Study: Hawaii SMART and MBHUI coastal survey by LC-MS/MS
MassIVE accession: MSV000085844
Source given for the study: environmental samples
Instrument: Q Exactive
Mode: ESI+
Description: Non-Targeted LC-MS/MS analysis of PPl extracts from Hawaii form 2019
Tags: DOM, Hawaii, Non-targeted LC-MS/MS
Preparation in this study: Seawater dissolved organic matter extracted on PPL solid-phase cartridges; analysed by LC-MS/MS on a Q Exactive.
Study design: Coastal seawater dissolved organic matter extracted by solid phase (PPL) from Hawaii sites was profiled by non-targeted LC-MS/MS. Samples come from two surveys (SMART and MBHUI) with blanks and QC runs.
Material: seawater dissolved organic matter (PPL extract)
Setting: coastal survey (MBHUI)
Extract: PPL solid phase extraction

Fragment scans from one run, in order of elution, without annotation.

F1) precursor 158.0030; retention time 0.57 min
strong (>30%): 97.008 106.992 125.003
medium (5-30%): 78.998
weak (<5%): 130.008 158.003

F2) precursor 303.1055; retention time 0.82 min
strong (>30%): 303.104
medium (5-30%): 80.948
weak (<5%): 82.946 83.050 84.045 87.045 98.060 99.045 109.065 110.061 112.076 121.065 124.076 126.055 136.076 137.060 138.056 157.084 167.082 185.078 199.057 244.118 244.142 271.079 271.131 285.092 285.121 285.151

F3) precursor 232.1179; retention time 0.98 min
strong (>30%): 83.050 84.045 85.029 95.050 98.061 110.060 111.044 126.055 128.071 138.055 140.071 152.071 155.070 170.081 182.081 214.107
medium (5-30%): 86.061 96.045 104.071 112.076 125.060 137.060 142.086 154.086 158.081 168.065 172.097 196.097

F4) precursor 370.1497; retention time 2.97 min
strong (>30%): 289.108 306.098 307.119 317.102 334.092 335.113 352.099 352.141 353.123 370.146
medium (5-30%): 199.112 201.091 215.107 227.107 243.102 245.117 260.096 261.111 271.098 271.133 278.104 292.119 299.129 306.135 317.139 324.110 334.130 335.149

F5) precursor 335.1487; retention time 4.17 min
strong (>30%): 131.086 143.086 145.101 157.101 159.080 161.096 169.101 171.117 173.096 185.096 187.111 197.133 199.112 201.091 201.127 211.112 215.106 229.122 243.099 243.137 271.100 271.134 289.110 289.146 290.139 303.134 317.108 317.145

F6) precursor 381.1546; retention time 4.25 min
strong (>30%): 145.101 171.117 173.095 183.117 185.096 189.091 199.112 201.091 203.106 215.107 229.122 243.102 243.138 253.123 257.117 271.100 271.133 289.144 299.128 317.103 317.140 327.122 335.116 335.152 345.135 363.148 364.141 381.159

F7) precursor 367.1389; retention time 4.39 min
strong (>30%): 119.086 145.101 157.101 173.097 187.111 189.091 199.112 201.091 211.112 213.127 215.107 217.122 229.122 243.102 243.138 257.118 261.111 275.128 285.113 285.149 303.124 303.159 313.143 321.131 331.118 349.130 349.170 367.134

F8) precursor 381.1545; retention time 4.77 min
strong (>30%): 145.101 157.101 159.117 161.096 173.096 183.117 187.112 211.113 215.107 225.127 229.122 243.138 253.123 255.138 257.116 271.133 275.128 289.144 299.128 299.164 303.124 317.139 327.122 335.150 345.134 363.146 364.142 381.151

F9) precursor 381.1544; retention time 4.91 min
strong (>30%): 89.060 105.070 123.081 133.086 157.101 171.117 185.132 187.112 189.091 211.112 215.107 225.128 227.144 229.122 243.138 253.123 257.117 271.133 275.128 289.144 299.128 303.124 317.139 335.150 345.133 345.171 363.143 381.150

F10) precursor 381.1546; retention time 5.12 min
strong (>30%): 119.085 145.101 157.101 171.117 173.096 185.133 187.112 211.113 215.107 229.122 243.138 253.122 255.137 257.117 271.133 275.128 289.144 299.128 299.164 303.124 317.139 317.175 335.149 345.133 345.170 363.144 364.141 381.149

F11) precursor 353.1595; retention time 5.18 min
strong (>30%): 95.050 107.086 109.065 119.086 145.101 157.101 159.117 161.096 171.117 173.096 187.112 201.091 201.128 203.106 215.107 225.128 229.122 243.138 247.132 261.149 271.133 275.128 289.144 307.155 317.139 335.150 336.150 353.157

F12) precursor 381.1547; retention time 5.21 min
strong (>30%): 83.050 107.086 109.065 145.101 157.101 171.116 173.096 187.112 215.107 225.127 229.122 243.137 257.117 271.134 275.128 289.144 299.129 299.165 303.124 317.139 317.176 335.150 345.134 345.171 363.141 363.187 364.145 381.151
